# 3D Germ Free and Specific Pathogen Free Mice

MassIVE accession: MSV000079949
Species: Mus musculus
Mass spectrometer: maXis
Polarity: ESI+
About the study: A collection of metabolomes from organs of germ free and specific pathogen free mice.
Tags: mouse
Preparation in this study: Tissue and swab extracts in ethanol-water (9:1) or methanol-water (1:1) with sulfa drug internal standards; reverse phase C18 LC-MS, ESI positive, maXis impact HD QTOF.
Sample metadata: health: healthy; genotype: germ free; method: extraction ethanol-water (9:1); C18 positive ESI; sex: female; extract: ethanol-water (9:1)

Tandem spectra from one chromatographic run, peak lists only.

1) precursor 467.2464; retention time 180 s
m/z (Th) | 104.0498 | 110.0800 | 120.0835 | 136.0745 | 136.0961 | 147.0764 | 170.0501 | 175.1198 | 179.1135 | 181.1357 | 185.0574 | 186.0919 | 189.0826 | 192.0724 | 200.1196 | 201.1261 | 231.0980 | 235.1169 | 244.1288 | 261.7096 | 262.1342 | 270.1702 | 278.1915 | 290.1809 | 301.1824 | 306.0744 | 351.6884 | 371.1461 | 381.2165 | 390.1916 | 423.2546 | 425.2419 | 429.2259 | 446.2142 | 464.1982 | 467.2485
Abund | 138 | 129 | 146 | 218 | 142 | 148 | 150 | 127 | 129 | 131 | 135 | 154 | 125 | 138 | 131 | 283 | 125 | 148 | 127 | 135 | 154 | 127 | 144 | 142 | 131 | 127 | 175 | 131 | 127 | 158 | 144 | 179 | 152 | 156 | 131 | 1000

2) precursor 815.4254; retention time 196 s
m/z (Th) | 168.0471 | 185.1332 | 241.7555 | 246.2829 | 257.1711 | 258.1037 | 287.1111 | 318.1441 | 319.1341 | 330.1380 | 346.1660 | 357.1780 | 370.2143 | 371.1921 | 373.2147 | 425.2488 | 428.2121 | 442.2624 | 443.2216 | 452.2385 | 459.2477 | 470.2588 | 471.2644 | 497.2630 | 541.3016 | 556.2792 | 604.3253 | 604.3935 | 627.3359 | 655.3289 | 709.3536 | 726.3810 | 727.3918 | 797.4092 | 798.3907 | 815.4249
Abund | 159 | 176 | 176 | 166 | 157 | 178 | 171 | 159 | 162 | 166 | 231 | 189 | 217 | 240 | 169 | 213 | 429 | 402 | 189 | 185 | 189 | 582 | 238 | 162 | 524 | 298 | 171 | 196 | 162 | 210 | 189 | 370 | 219 | 203 | 187 | 1000

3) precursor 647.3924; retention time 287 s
m/z (Th) | 84.0793 | 126.0212 | 127.0206 | 132.0978 | 175.1214 | 180.1071 | 183.1209 | 190.0912 | 197.0912 | 199.1477 | 208.1798 | 213.1667 | 225.0788 | 242.1543 | 256.2183 | 293.2263 | 310.2583 | 337.2515 | 338.2636 | 351.2608 | 360.1950 | 364.1520 | 368.1230 | 443.1918 | 462.2665 | 463.2687 | 464.2578 | 465.2695 | 480.2755 | 481.2715 | 501.2736 | 533.3801 | 554.2498 | 555.2178 | 555.3409 | 631.3207
Abund | 127 | 176 | 192 | 99 | 115 | 111 | 118 | 117 | 104 | 142 | 99 | 140 | 122 | 113 | 113 | 163 | 101 | 494 | 206 | 117 | 97 | 102 | 109 | 99 | 1000 | 192 | 135 | 129 | 171 | 99 | 104 | 106 | 479 | 118 | 99 | 111

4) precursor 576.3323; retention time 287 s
m/z (Th) | 105.0682 | 110.0728 | 123.0751 | 126.0243 | 129.1014 | 131.0921 | 177.0734 | 209.1317 | 210.0367 | 213.1584 | 225.1659 | 227.1459 | 227.1587 | 228.1431 | 233.1526 | 242.2100 | 250.0814 | 250.1066 | 258.1554 | 262.1117 | 269.1843 | 319.2331 | 321.0830 | 337.2497 | 338.2069 | 338.2540 | 338.3056 | 340.2719 | 442.2173 | 462.2665 | 463.2699 | 464.2734 | 466.2710 | 480.2777 | 508.6126 | 554.2439
Abund | 102 | 195 | 100 | 152 | 105 | 108 | 108 | 98 | 115 | 133 | 107 | 100 | 113 | 103 | 170 | 128 | 110 | 105 | 100 | 158 | 103 | 170 | 98 | 307 | 113 | 98 | 115 | 108 | 115 | 1000 | 458 | 153 | 102 | 170 | 100 | 248

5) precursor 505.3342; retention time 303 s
m/z (Th) | 84.0867 | 85.0263 | 102.0522 | 116.0702 | 120.0769 | 121.1011 | 123.1128 | 136.9255 | 140.0701 | 149.0989 | 156.0795 | 171.9922 | 175.1559 | 189.1635 | 241.2029 | 253.0930 | 253.1878 | 265.1881 | 269.1326 | 271.9313 | 289.2509 | 297.1235 | 299.2311 | 306.0366 | 307.2271 | 329.1335 | 329.1732 | 340.8888 | 351.2577 | 358.1349 | 394.2195 | 399.1923 | 431.1726 | 459.2886 | 476.1836 | 505.3345
Abund | 117 | 107 | 148 | 176 | 100 | 121 | 150 | 94 | 115 | 135 | 92 | 102 | 145 | 90 | 102 | 96 | 98 | 100 | 141 | 90 | 102 | 109 | 107 | 104 | 98 | 123 | 107 | 90 | 154 | 168 | 98 | 96 | 113 | 92 | 111 | 1000

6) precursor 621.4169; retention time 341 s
m/z (Th) | 84.0466 | 136.1078 | 156.0844 | 183.0753 | 187.0939 | 188.0686 | 207.1687 | 215.1787 | 229.0358 | 230.0779 | 231.0528 | 239.1940 | 259.9761 | 270.1410 | 329.2379 | 347.6714 | 374.8589 | 383.3232 | 392.9138 | 393.3592 | 399.2674 | 401.6821 | 403.7205 | 409.3477 | 425.0603 | 434.8371 | 438.7964 | 443.2380 | 457.2584 | 464.9760 | 490.3633 | 495.5713 | 559.2537 | 581.0488 | 619.2029 | 621.4149
Abund | 120 | 138 | 153 | 129 | 148 | 133 | 120 | 116 | 186 | 135 | 129 | 129 | 124 | 122 | 129 | 151 | 135 | 133 | 133 | 118 | 122 | 129 | 122 | 116 | 118 | 157 | 124 | 118 | 153 | 129 | 140 | 124 | 116 | 138 | 203 | 1000

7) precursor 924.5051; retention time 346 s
m/z (Th) | 215.1347 | 216.1681 | 229.1107 | 275.0570 | 288.1053 | 305.0804 | 307.9620 | 319.1942 | 332.1655 | 337.2643 | 367.1433 | 401.2713 | 401.7294 | 425.3467 | 433.1635 | 441.3396 | 459.2067 | 471.2331 | 471.2978 | 476.2173 | 544.7889 | 600.6017 | 654.6727 | 730.2794 | 743.1312 | 750.5301 | 789.3696 | 799.1005 | 851.7270 | 857.0552 | 858.1612 | 920.3583 | 921.2872 | 922.0082 | 922.1178 | 922.2106
Abund | 110 | 90 | 106 | 92 | 163 | 102 | 102 | 112 | 114 | 90 | 96 | 129 | 90 | 112 | 92 | 90 | 118 | 114 | 104 | 100 | 98 | 94 | 110 | 112 | 94 | 100 | 116 | 104 | 129 | 133 | 102 | 96 | 106 | 1000 | 147 | 118

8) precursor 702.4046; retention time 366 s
m/z (Th) | 86.0975 | 86.1093 | 99.9823 | 111.0687 | 112.1103 | 136.0730 | 159.0838 | 160.0958 | 171.8695 | 195.1427 | 203.1229 | 233.8592 | 236.9060 | 237.1324 | 287.1684 | 289.1863 | 298.1761 | 315.2010 | 320.2431 | 333.1814 | 334.1824 | 335.1780 | 385.0687 | 437.2007 | 474.2654 | 509.1510 | 513.0068 | 520.2042 | 532.0636 | 542.3656 | 547.2327 | 566.3604 | 587.3458 | 591.3094 | 596.3667 | 609.3837
Abund | 114 | 176 | 114 | 156 | 133 | 156 | 165 | 117 | 146 | 108 | 156 | 128 | 133 | 119 | 112 | 124 | 119 | 135 | 110 | 1000 | 167 | 188 | 133 | 124 | 135 | 135 | 151 | 146 | 112 | 133 | 121 | 121 | 121 | 112 | 108 | 110

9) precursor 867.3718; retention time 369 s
m/z (Th) | 129.1716 | 133.0570 | 136.0803 | 165.0892 | 169.1285 | 186.1219 | 233.1668 | 242.1174 | 246.1677 | 249.0925 | 288.2576 | 306.6766 | 349.7205 | 383.2339 | 399.2357 | 428.6952 | 430.3761 | 437.1981 | 451.2678 | 453.1665 | 453.2473 | 454.1720 | 454.2413 | 455.1721 | 456.1625 | 458.2197 | 466.2887 | 481.7693 | 520.2951 | 617.1224 | 620.3215 | 656.1496 | 666.3935 | 673.3287 | 698.9933 | 839.0246
Abund | 58 | 36 | 43 | 37 | 42 | 34 | 32 | 32 | 49 | 39 | 34 | 33 | 34 | 35 | 42 | 32 | 41 | 59 | 36 | 1000 | 34 | 204 | 32 | 150 | 52 | 32 | 43 | 43 | 32 | 40 | 32 | 39 | 34 | 38 | 36 | 34

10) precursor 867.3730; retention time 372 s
m/z (Th) | 114.0573 | 159.0939 | 161.1314 | 203.1004 | 213.0613 | 243.1642 | 261.1539 | 278.3245 | 300.1499 | 333.1632 | 342.0458 | 355.7201 | 414.4232 | 437.1923 | 453.0179 | 453.1068 | 453.1665 | 453.2310 | 453.7375 | 454.1699 | 454.7924 | 455.1732 | 455.2249 | 456.1701 | 456.7792 | 457.1015 | 488.1564 | 568.8046 | 584.8264 | 585.3426 | 617.3400 | 634.3571 | 634.6526 | 637.3496 | 770.3420 | 817.4124
Abund | 27 | 39 | 35 | 26 | 25 | 26 | 31 | 26 | 28 | 26 | 34 | 32 | 41 | 25 | 28 | 28 | 1000 | 37 | 30 | 221 | 31 | 191 | 29 | 82 | 33 | 26 | 29 | 25 | 38 | 30 | 27 | 31 | 29 | 25 | 26 | 29

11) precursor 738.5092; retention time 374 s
m/z (Th) | 120.0137 | 157.1317 | 195.0956 | 223.1685 | 239.1203 | 246.1864 | 305.0809 | 318.2988 | 319.2978 | 320.3038 | 338.0794 | 343.2563 | 365.3218 | 406.1167 | 429.3623 | 437.1958 | 438.1957 | 481.2852 | 489.1406 | 510.2330 | 544.2796 | 564.3094 | 587.8346 | 588.2347 | 603.1729 | 636.1757 | 644.1323 | 648.0178 | 649.1467 | 661.1442 | 676.8048 | 683.3261 | 690.9600 | 707.3748 | 727.3827 | 738.5088
Abund | 171 | 182 | 167 | 186 | 198 | 194 | 175 | 304 | 259 | 259 | 190 | 278 | 175 | 198 | 205 | 555 | 338 | 175 | 163 | 213 | 209 | 209 | 205 | 171 | 175 | 194 | 251 | 175 | 179 | 186 | 163 | 182 | 228 | 163 | 201 | 1000

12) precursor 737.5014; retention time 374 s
m/z (Th) | 101.0705 | 118.0877 | 120.0790 | 129.1061 | 148.1198 | 159.0889 | 175.1295 | 199.1928 | 236.1295 | 307.9311 | 319.0952 | 320.3037 | 330.1583 | 358.2212 | 358.6954 | 365.8272 | 383.2221 | 400.4720 | 411.0065 | 415.3178 | 437.1957 | 437.2406 | 439.7590 | 447.3533 | 449.2473 | 482.9088 | 485.0166 | 532.7977 | 565.1502 | 569.6437 | 608.2607 | 619.1685 | 644.3895 | 646.0542 | 677.2856 | 737.4996
Abund | 101 | 104 | 99 | 79 | 102 | 101 | 84 | 101 | 97 | 94 | 82 | 94 | 84 | 90 | 131 | 84 | 97 | 111 | 82 | 107 | 164 | 127 | 94 | 82 | 89 | 85 | 106 | 87 | 104 | 79 | 80 | 107 | 79 | 89 | 104 | 1000

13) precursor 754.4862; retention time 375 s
m/z (Th) | 86.0964 | 89.0635 | 119.9201 | 158.9009 | 164.9308 | 174.1050 | 184.0665 | 211.1533 | 221.0443 | 289.1121 | 334.0090 | 334.6679 | 336.2944 | 339.0047 | 368.0014 | 374.2742 | 380.1657 | 436.7094 | 437.1933 | 437.2822 | 438.1986 | 439.2011 | 442.3139 | 455.1950 | 523.2966 | 576.3412 | 577.3251 | 577.3748 | 579.3013 | 597.2654 | 628.1139 | 636.8726 | 676.9650 | 737.1133 | 738.3983 | 752.3645
Abund | 116 | 79 | 73 | 79 | 93 | 98 | 76 | 97 | 82 | 70 | 75 | 85 | 94 | 101 | 76 | 72 | 76 | 112 | 1000 | 87 | 270 | 73 | 72 | 81 | 85 | 82 | 100 | 72 | 88 | 72 | 95 | 76 | 78 | 81 | 79 | 148

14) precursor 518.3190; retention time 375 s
m/z (Th) | 86.0945 | 104.1047 | 126.0258 | 126.0414 | 134.0056 | 156.1018 | 164.9359 | 166.0688 | 176.1437 | 184.0731 | 186.0730 | 187.1484 | 209.1275 | 215.9139 | 221.0295 | 223.1358 | 227.1475 | 227.1834 | 245.0088 | 252.2684 | 258.1109 | 261.0379 | 264.2773 | 288.1598 | 299.2000 | 308.2521 | 322.3098 | 337.2246 | 338.0172 | 341.2227 | 360.2708 | 395.2975 | 399.2556 | 467.2464 | 475.0258 | 516.2855
Abund | 85 | 283 | 104 | 86 | 94 | 112 | 94 | 106 | 119 | 1000 | 101 | 86 | 79 | 81 | 112 | 122 | 101 | 115 | 99 | 103 | 81 | 115 | 133 | 103 | 81 | 124 | 90 | 85 | 97 | 90 | 86 | 81 | 94 | 103 | 81 | 92

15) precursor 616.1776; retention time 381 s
m/z (Th) | 109.0979 | 120.0007 | 124.9992 | 157.0969 | 176.0673 | 229.0089 | 245.0712 | 277.1882 | 287.1316 | 318.2544 | 338.1051 | 365.1792 | 367.3384 | 409.0183 | 420.2873 | 427.3054 | 439.2550 | 443.3515 | 448.1738 | 458.2285 | 459.1864 | 497.4498 | 525.3771 | 537.1521 | 544.1360 | 544.3354 | 556.9625 | 557.1634 | 558.1688 | 558.3331 | 559.1748 | 560.4112 | 574.3698 | 602.4507 | 614.1885 | 616.1750
Abund | 121 | 107 | 131 | 119 | 105 | 101 | 129 | 99 | 109 | 101 | 157 | 107 | 107 | 103 | 101 | 99 | 131 | 177 | 105 | 107 | 99 | 121 | 99 | 105 | 99 | 103 | 113 | 165 | 188 | 111 | 99 | 119 | 129 | 109 | 198 | 1000

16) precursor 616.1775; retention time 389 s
m/z (Th) | 122.0717 | 142.9546 | 199.9680 | 213.1048 | 240.1174 | 245.0525 | 257.2304 | 297.9808 | 320.0941 | 322.2743 | 325.1785 | 346.2128 | 348.2613 | 373.1638 | 424.3724 | 441.3344 | 441.3871 | 486.0901 | 486.1558 | 487.9896 | 498.1413 | 500.2425 | 528.1282 | 531.3445 | 543.2184 | 555.1635 | 555.7856 | 556.1771 | 557.1609 | 557.2800 | 558.1707 | 571.8809 | 584.5669 | 612.6766 | 614.1865 | 616.1763
Abund | 54 | 37 | 43 | 35 | 62 | 37 | 37 | 45 | 40 | 37 | 39 | 46 | 38 | 36 | 39 | 45 | 44 | 46 | 37 | 41 | 70 | 40 | 46 | 43 | 37 | 73 | 63 | 50 | 443 | 40 | 210 | 51 | 37 | 43 | 177 | 1000

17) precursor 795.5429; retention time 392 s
m/z (Th) | 104.1087 | 117.0944 | 120.0920 | 184.0772 | 195.0594 | 244.7287 | 247.0572 | 333.0976 | 334.8595 | 337.2736 | 352.9021 | 365.1316 | 401.1960 | 439.3628 | 453.2586 | 513.6823 | 517.1709 | 518.8132 | 560.2694 | 606.5947 | 609.1847 | 617.3700 | 622.2635 | 623.0770 | 628.8810 | 688.2710 | 690.1393 | 701.0336 | 704.2953 | 707.9876 | 717.1090 | 723.0567 | 729.4047 | 735.0580 | 793.0272 | 795.5385
Abund | 122 | 158 | 137 | 116 | 99 | 105 | 95 | 91 | 101 | 130 | 116 | 130 | 120 | 95 | 99 | 139 | 88 | 124 | 116 | 122 | 122 | 99 | 116 | 126 | 86 | 93 | 103 | 112 | 91 | 133 | 137 | 107 | 139 | 93 | 120 | 1000

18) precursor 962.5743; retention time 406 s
m/z (Th) | 105.1091 | 216.0602 | 226.9409 | 296.2812 | 313.2749 | 314.2749 | 315.2807 | 363.7355 | 393.2390 | 436.2850 | 436.3165 | 437.2845 | 437.3434 | 438.2849 | 454.2119 | 454.2914 | 454.3638 | 454.7347 | 455.2962 | 456.4940 | 457.3481 | 496.3332 | 497.2282 | 518.1964 | 519.3709 | 550.1949 | 571.1682 | 767.3492 | 781.3939 | 829.4598 | 873.4174 | 875.4042 | 891.1426 | 902.9547 | 940.0459 | 960.0444
Abund | 77 | 67 | 67 | 55 | 314 | 106 | 107 | 56 | 73 | 107 | 58 | 145 | 78 | 62 | 79 | 1000 | 67 | 60 | 250 | 74 | 64 | 94 | 58 | 61 | 71 | 55 | 56 | 56 | 59 | 59 | 77 | 62 | 65 | 56 | 70 | 61

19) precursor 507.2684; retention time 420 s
m/z (Th) | 84.0829 | 86.0951 | 104.1044 | 120.9648 | 124.9989 | 168.9526 | 176.9891 | 184.0732 | 195.0036 | 196.0070 | 209.0726 | 234.1174 | 239.2369 | 240.2739 | 269.0416 | 270.0458 | 271.0266 | 281.1565 | 313.2703 | 314.2815 | 331.0324 | 342.1995 | 342.2840 | 347.2225 | 353.2611 | 375.1239 | 379.0651 | 415.2187 | 415.3008 | 416.2231 | 419.1663 | 433.2326 | 434.3764 | 451.1909 | 471.3365 | 507.2716
Abund | 110 | 130 | 104 | 94 | 106 | 94 | 164 | 1000 | 272 | 96 | 124 | 96 | 124 | 136 | 196 | 122 | 98 | 122 | 264 | 184 | 96 | 100 | 100 | 94 | 112 | 94 | 94 | 202 | 128 | 100 | 102 | 102 | 150 | 92 | 92 | 430

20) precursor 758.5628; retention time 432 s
m/z (Th) | 97.8786 | 124.9990 | 156.0868 | 165.0993 | 184.0730 | 185.0737 | 186.0947 | 243.2849 | 256.1568 | 263.1040 | 273.0796 | 314.2031 | 337.2829 | 354.0009 | 354.2404 | 368.2339 | 386.1344 | 395.1429 | 411.2039 | 419.0367 | 439.2004 | 461.2457 | 462.2452 | 504.2112 | 517.3066 | 568.3112 | 575.5068 | 615.1929 | 621.1633 | 631.4760 | 632.3055 | 642.3018 | 722.3514 | 740.3872 | 743.4572 | 758.5674
Abund | 104 | 158 | 123 | 141 | 1000 | 134 | 125 | 123 | 97 | 104 | 113 | 144 | 104 | 134 | 113 | 123 | 120 | 109 | 106 | 130 | 116 | 163 | 130 | 109 | 99 | 109 | 170 | 118 | 130 | 97 | 101 | 99 | 127 | 111 | 109 | 281

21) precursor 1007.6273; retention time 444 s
m/z (Th) | 140.0694 | 184.0707 | 267.2701 | 310.3066 | 313.1151 | 329.7284 | 341.3052 | 342.3068 | 399.4102 | 421.2673 | 422.3227 | 450.4190 | 464.3136 | 465.3087 | 476.3954 | 482.3242 | 482.4367 | 482.4673 | 482.5721 | 483.3275 | 484.3336 | 485.3291 | 504.3063 | 524.3715 | 525.3743 | 526.2889 | 526.3770 | 527.2946 | 528.3004 | 529.9953 | 548.2891 | 578.1722 | 596.3568 | 785.9447 | 880.4859 | 1001.5834
Abund | 38 | 248 | 33 | 49 | 35 | 37 | 322 | 58 | 40 | 52 | 34 | 32 | 158 | 96 | 32 | 1000 | 35 | 33 | 41 | 409 | 110 | 46 | 153 | 191 | 112 | 257 | 63 | 74 | 32 | 44 | 36 | 41 | 38 | 34 | 40 | 38

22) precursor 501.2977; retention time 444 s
m/z (Th) | 105.0967 | 115.0720 | 120.9674 | 141.1465 | 164.0047 | 183.0375 | 189.1660 | 195.0040 | 207.0284 | 213.1074 | 228.9875 | 247.1602 | 271.9178 | 305.9666 | 308.9188 | 327.2820 | 341.3066 | 342.3469 | 343.3112 | 364.9719 | 381.3407 | 403.1054 | 443.2533 | 444.2498 | 446.4662 | 461.2637 | 461.3800 | 462.0655 | 462.2644 | 463.3440 | 464.8094 | 477.2345 | 478.2409 | 486.2878 | 495.2499 | 499.3129
Abund | 21 | 24 | 28 | 36 | 33 | 21 | 29 | 50 | 25 | 33 | 27 | 35 | 22 | 33 | 21 | 24 | 88 | 25 | 23 | 24 | 22 | 40 | 133 | 25 | 22 | 1000 | 23 | 28 | 102 | 25 | 23 | 32 | 24 | 34 | 25 | 32

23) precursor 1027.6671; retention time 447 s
m/z (Th) | 53.9186 | 104.1055 | 184.0719 | 230.0539 | 252.2461 | 317.1454 | 325.7917 | 368.8142 | 431.5152 | 440.2386 | 443.2635 | 461.1350 | 482.6774 | 487.2831 | 488.3013 | 506.3574 | 506.8933 | 523.5196 | 524.3713 | 525.3790 | 526.3856 | 539.6473 | 545.1612 | 546.1144 | 546.3551 | 546.4210 | 547.3566 | 548.3653 | 549.3534 | 550.4001 | 550.5538 | 648.2759 | 876.0451 | 881.5195 | 942.5460 | 1025.6652
Abund | 37 | 111 | 36 | 30 | 28 | 30 | 32 | 34 | 36 | 30 | 28 | 33 | 32 | 80 | 30 | 71 | 28 | 40 | 159 | 72 | 34 | 32 | 30 | 29 | 1000 | 118 | 316 | 108 | 52 | 29 | 36 | 30 | 38 | 40 | 28 | 31

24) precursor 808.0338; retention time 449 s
m/z (Th) | 104.1076 | 105.1089 | 127.0408 | 261.1502 | 285.2714 | 301.1317 | 332.1547 | 415.9170 | 443.7149 | 487.2708 | 488.2812 | 502.9483 | 511.3463 | 515.1923 | 524.3644 | 526.3424 | 543.3470 | 544.3437 | 546.1632 | 546.2468 | 546.3540 | 547.1997 | 547.3544 | 547.4229 | 548.3557 | 552.6257 | 578.7648 | 609.3439 | 666.5773 | 679.3712 | 681.1235 | 752.5847 | 760.2770 | 805.0312 | 805.5369 | 806.0150
Abund | 245 | 90 | 72 | 83 | 90 | 56 | 69 | 72 | 68 | 72 | 81 | 63 | 65 | 66 | 56 | 92 | 105 | 111 | 56 | 84 | 1000 | 63 | 419 | 107 | 238 | 56 | 71 | 62 | 74 | 77 | 77 | 98 | 65 | 146 | 108 | 84

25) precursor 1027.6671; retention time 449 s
m/z (Th) | 104.1086 | 179.0868 | 221.1504 | 472.1916 | 487.2724 | 487.3433 | 488.2785 | 488.3312 | 504.3178 | 506.3555 | 524.3804 | 525.3760 | 526.3652 | 526.3953 | 527.3918 | 544.6034 | 546.2050 | 546.3522 | 546.7129 | 547.3573 | 548.3518 | 549.3547 | 550.2543 | 550.5995 | 562.3082 | 564.3133 | 582.2755 | 591.8020 | 701.0067 | 704.2525 | 810.8032 | 896.5013 | 915.5162 | 945.6717 | 1000.5388 | 1025.6570
Abund | 40 | 61 | 61 | 56 | 68 | 38 | 47 | 53 | 42 | 53 | 146 | 72 | 53 | 68 | 55 | 41 | 40 | 1000 | 48 | 436 | 107 | 38 | 49 | 39 | 45 | 52 | 40 | 50 | 61 | 40 | 62 | 45 | 52 | 63 | 53 | 40

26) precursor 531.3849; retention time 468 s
m/z (Th) | 124.9344 | 137.1299 | 163.1127 | 177.1632 | 195.0008 | 202.9639 | 207.0053 | 231.0070 | 232.9629 | 247.9982 | 254.9457 | 260.9637 | 273.1809 | 277.1742 | 277.2073 | 302.9521 | 332.1255 | 333.1338 | 344.2138 | 347.2891 | 379.2082 | 385.2787 | 401.3428 | 405.2630 | 440.8968 | 451.2457 | 471.3105 | 473.3496 | 474.2972 | 476.9287 | 482.8160 | 484.1929 | 495.3138 | 511.1931 | 513.2942 | 531.3852
Abund | 98 | 133 | 82 | 156 | 135 | 117 | 124 | 96 | 96 | 128 | 105 | 100 | 133 | 77 | 126 | 98 | 105 | 98 | 105 | 96 | 107 | 119 | 89 | 93 | 124 | 91 | 91 | 105 | 89 | 105 | 91 | 91 | 142 | 138 | 89 | 1000

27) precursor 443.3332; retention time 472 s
m/z (Th) | 109.1019 | 123.9367 | 133.0982 | 136.0777 | 142.9425 | 147.0620 | 163.1155 | 183.0349 | 190.9886 | 206.9598 | 207.0542 | 212.0467 | 231.1706 | 237.1140 | 239.2339 | 262.1858 | 262.3307 | 282.1711 | 308.2659 | 310.1955 | 319.1981 | 329.1945 | 365.3405 | 373.1787 | 373.2632 | 381.2942 | 385.1701 | 403.2492 | 420.3561 | 443.3336
Abund | 81 | 39 | 68 | 71 | 104 | 76 | 92 | 61 | 121 | 92 | 80 | 110 | 75 | 90 | 65 | 87 | 41 | 97 | 109 | 100 | 42 | 85 | 54 | 70 | 100 | 63 | 93 | 58 | 46 | 1000

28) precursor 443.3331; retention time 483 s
m/z (Th) | 103.9648 | 119.0813 | 132.1048 | 137.0604 | 137.1069 | 140.0719 | 147.9118 | 155.0703 | 165.0990 | 171.0107 | 175.1452 | 193.1817 | 205.0341 | 225.0879 | 227.1714 | 258.2195 | 291.2319 | 291.2997 | 324.1360 | 325.1568 | 341.1970 | 360.2029 | 433.2883 | 440.3636 | 443.3326
Abund | 103 | 93 | 124 | 114 | 59 | 86 | 69 | 86 | 112 | 98 | 71 | 91 | 98 | 67 | 95 | 83 | 72 | 55 | 62 | 64 | 69 | 90 | 52 | 84 | 1000

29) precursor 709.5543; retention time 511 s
m/z (Th) | 97.0679 | 125.0967 | 140.0646 | 159.1162 | 184.0738 | 212.0118 | 217.1043 | 330.8228 | 332.2887 | 349.2089 | 350.2331 | 351.2462 | 352.2337 | 352.2822 | 353.2658 | 353.3250 | 354.2693 | 355.2673 | 370.7516 | 376.2992 | 376.9781 | 377.2599 | 378.1833 | 378.2838 | 378.3297 | 379.2820 | 379.9287 | 380.2853 | 381.2943 | 382.3115 | 382.7494 | 397.2596 | 458.2487 | 591.2072 | 610.3353 | 707.3365
Abund | 79 | 43 | 40 | 52 | 37 | 43 | 39 | 55 | 46 | 46 | 49 | 48 | 40 | 48 | 1000 | 62 | 359 | 91 | 43 | 42 | 37 | 42 | 54 | 37 | 78 | 810 | 39 | 310 | 44 | 43 | 49 | 38 | 43 | 40 | 40 | 43

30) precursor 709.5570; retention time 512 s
m/z (Th) | 104.1127 | 131.9927 | 183.9072 | 184.0675 | 227.1383 | 313.9774 | 343.1849 | 349.2139 | 350.2105 | 351.2487 | 353.2657 | 354.2718 | 355.2665 | 365.0440 | 378.2972 | 378.3475 | 379.0403 | 379.1931 | 379.2804 | 380.2862 | 381.2916 | 452.1165 | 479.2481
Abund | 21 | 26 | 22 | 20 | 22 | 21 | 24 | 26 | 27 | 38 | 1000 | 193 | 47 | 22 | 31 | 22 | 22 | 21 | 840 | 179 | 50 | 22 | 22

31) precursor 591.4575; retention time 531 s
m/z (Th) | 104.1067 | 116.0679 | 140.0695 | 178.1226 | 184.8899 | 197.0802 | 242.2875 | 243.0834 | 264.8934 | 265.1425 | 285.8259 | 293.2112 | 294.2451 | 310.3111 | 311.3189 | 321.2351 | 322.2383 | 323.2204 | 353.2608 | 363.4281 | 371.1617 | 377.3029 | 378.3384 | 409.4885 | 419.3867 | 429.2550 | 474.3976 | 486.2035 | 492.2535 | 501.4387 | 517.3564 | 518.7363 | 557.5203 | 588.3405 | 588.4293 | 591.4594
Abund | 97 | 99 | 79 | 106 | 95 | 153 | 103 | 87 | 83 | 131 | 70 | 99 | 89 | 99 | 130 | 130 | 75 | 77 | 75 | 72 | 112 | 81 | 95 | 91 | 64 | 122 | 77 | 83 | 77 | 122 | 114 | 126 | 85 | 89 | 97 | 1000

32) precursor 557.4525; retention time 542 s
m/z (Th) | 95.9452 | 104.0722 | 145.1063 | 147.1657 | 161.1363 | 197.1109 | 201.9009 | 206.1913 | 212.9712 | 227.0725 | 249.1175 | 281.1970 | 298.0938 | 299.0830 | 301.2101 | 301.2582 | 302.2132 | 303.0322 | 303.1534 | 303.2087 | 321.8994 | 361.2335 | 392.3073 | 399.1403 | 439.0714 | 439.2755 | 445.2954 | 460.9512 | 491.3083 | 497.2567 | 510.2776 | 515.5269 | 516.2583 | 519.2571 | 532.0912 | 555.3728
Abund | 86 | 77 | 65 | 54 | 68 | 84 | 81 | 91 | 68 | 70 | 54 | 77 | 57 | 69 | 1000 | 61 | 483 | 62 | 61 | 82 | 57 | 68 | 64 | 50 | 80 | 53 | 58 | 76 | 66 | 86 | 50 | 72 | 64 | 74 | 77 | 134

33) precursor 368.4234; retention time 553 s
m/z (Th) | 95.0824 | 110.0673 | 121.0610 | 140.9623 | 142.9922 | 167.0485 | 176.0800 | 183.1960 | 184.1740 | 202.1520 | 214.0513 | 223.1323 | 256.8918 | 324.3266 | 324.3644 | 325.3317 | 329.0713 | 349.3221 | 350.3296 | 368.4204
Abund | 92 | 83 | 95 | 109 | 94 | 73 | 68 | 99 | 49 | 90 | 78 | 87 | 69 | 364 | 90 | 224 | 49 | 78 | 61 | 1000

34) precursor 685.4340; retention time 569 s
m/z (Th) | 87.0415 | 131.0309 | 162.9025 | 175.1243 | 184.0732 | 184.8927 | 199.1396 | 205.0940 | 242.2908 | 279.1409 | 291.2116 | 301.9779 | 302.9667 | 308.8423 | 337.1079 | 341.3403 | 347.2825 | 384.1997 | 395.1593 | 397.3198 | 411.1800 | 415.2896 | 428.1892 | 441.2778 | 483.3983 | 491.2708 | 518.3926 | 525.9239 | 541.3666 | 556.0151 | 564.3804 | 604.4381 | 646.9810 | 653.5911 | 662.8935 | 685.4348
Abund | 71 | 47 | 54 | 44 | 58 | 102 | 59 | 53 | 54 | 66 | 44 | 51 | 54 | 53 | 46 | 46 | 62 | 44 | 46 | 53 | 46 | 52 | 50 | 53 | 49 | 59 | 53 | 61 | 49 | 76 | 47 | 44 | 58 | 52 | 67 | 1000

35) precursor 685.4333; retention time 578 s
m/z (Th) | 111.1126 | 117.0915 | 117.1066 | 177.1182 | 183.1180 | 184.0745 | 259.7930 | 321.2358 | 384.8497 | 388.2342 | 406.3321 | 413.9528 | 419.3412 | 419.8828 | 459.5175 | 475.1938 | 496.2638 | 522.4773 | 524.1097 | 536.5565 | 552.3234 | 553.9438 | 556.8437 | 562.3408 | 578.4583 | 597.4341 | 610.3842 | 613.6544 | 646.9642 | 666.4680 | 667.4598 | 668.7444 | 670.9772 | 681.6887 | 683.4614 | 685.4327
Abund | 23 | 16 | 16 | 24 | 17 | 25 | 20 | 19 | 21 | 17 | 18 | 27 | 21 | 16 | 20 | 19 | 25 | 16 | 20 | 21 | 37 | 18 | 18 | 20 | 18 | 17 | 16 | 17 | 19 | 20 | 21 | 17 | 24 | 19 | 42 | 1000

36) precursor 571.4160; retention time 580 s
m/z (Th) | 133.0888 | 135.0013 | 141.8180 | 184.8842 | 210.8931 | 212.0204 | 221.1444 | 239.2366 | 245.0643 | 262.8329 | 271.8749 | 279.1535 | 283.2570 | 302.8276 | 304.9518 | 311.2919 | 317.1942 | 318.1863 | 343.1267 | 383.1942 | 389.3513 | 391.2521 | 449.1496 | 455.3087 | 458.9723 | 511.2966 | 525.3849 | 529.3701 | 539.3922 | 542.1380 | 568.5710 | 569.2646 | 569.3167 | 569.3769 | 569.3947 | 571.4145
Abund | 125 | 115 | 113 | 99 | 111 | 131 | 117 | 87 | 147 | 87 | 111 | 97 | 76 | 101 | 129 | 95 | 129 | 83 | 87 | 107 | 99 | 87 | 81 | 103 | 74 | 99 | 137 | 123 | 97 | 109 | 86 | 115 | 117 | 147 | 143 | 1000

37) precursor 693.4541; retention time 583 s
m/z (Th) | 162.9049 | 184.8980 | 185.1143 | 191.0270 | 218.9184 | 225.0997 | 264.8480 | 284.8152 | 310.1710 | 311.2116 | 311.8888 | 349.2669 | 352.0363 | 352.2564 | 363.1363 | 367.3140 | 368.2529 | 368.3101 | 369.0544 | 437.2137 | 457.3730 | 461.3395 | 495.2924 | 505.3552 | 529.1102 | 552.3229 | 588.3451 | 608.4014 | 621.9808 | 626.2318 | 630.4223 | 647.3646 | 663.4478 | 665.3928 | 691.5604 | 693.4513
Abund | 92 | 67 | 82 | 86 | 68 | 68 | 62 | 70 | 67 | 63 | 63 | 66 | 71 | 57 | 72 | 97 | 62 | 90 | 67 | 63 | 72 | 57 | 72 | 167 | 57 | 70 | 58 | 63 | 59 | 59 | 56 | 68 | 115 | 58 | 61 | 1000

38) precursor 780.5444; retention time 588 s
m/z (Th) | 86.0964 | 99.0780 | 116.0658 | 125.1303 | 129.0587 | 146.9791 | 175.1321 | 175.8062 | 181.9528 | 184.0737 | 237.2489 | 242.2783 | 244.1694 | 273.1914 | 279.1208 | 285.8193 | 367.3230 | 400.7226 | 467.2973 | 470.3669 | 476.1833 | 479.2768 | 495.2529 | 533.3394 | 575.5150 | 598.4818 | 607.3887 | 607.4669 | 608.3932 | 609.4135 | 639.4136 | 639.5709 | 663.4534 | 663.5536 | 664.4579 | 721.4766
Abund | 154 | 106 | 104 | 146 | 114 | 125 | 125 | 112 | 135 | 1000 | 175 | 118 | 120 | 135 | 131 | 123 | 106 | 108 | 118 | 102 | 116 | 106 | 186 | 129 | 171 | 108 | 374 | 102 | 154 | 108 | 108 | 106 | 192 | 118 | 205 | 190

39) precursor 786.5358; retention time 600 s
m/z (Th) | 64.9387 | 99.0838 | 117.0905 | 124.0874 | 124.9990 | 125.0823 | 126.0792 | 145.0846 | 164.0078 | 175.1292 | 176.1462 | 184.0716 | 185.0747 | 186.1218 | 203.1256 | 215.1348 | 233.1766 | 244.1720 | 273.1837 | 284.8170 | 364.8048 | 380.8284 | 416.2500 | 420.8043 | 423.8641 | 453.7410 | 559.6765 | 581.0196 | 642.5814 | 663.4415 | 665.4592 | 782.5853 | 784.0398 | 784.0831 | 784.5760 | 784.6346
Abund | 156 | 111 | 152 | 554 | 174 | 167 | 167 | 143 | 115 | 213 | 113 | 1000 | 115 | 251 | 124 | 122 | 240 | 136 | 138 | 186 | 120 | 120 | 120 | 131 | 113 | 145 | 118 | 145 | 161 | 156 | 134 | 118 | 124 | 129 | 412 | 260

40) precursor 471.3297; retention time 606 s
m/z (Th) | 88.9115 | 119.0139 | 121.0087 | 154.0816 | 173.1122 | 223.1415 | 252.1321 | 266.8770 | 275.1265 | 277.1812 | 320.3070 | 331.2679 | 367.9363 | 379.7973 | 413.1408 | 451.2674 | 453.2120 | 469.3237 | 469.3712 | 471.3289
Abund | 131 | 131 | 116 | 109 | 163 | 104 | 173 | 156 | 124 | 119 | 119 | 134 | 104 | 156 | 134 | 168 | 62 | 114 | 134 | 1000
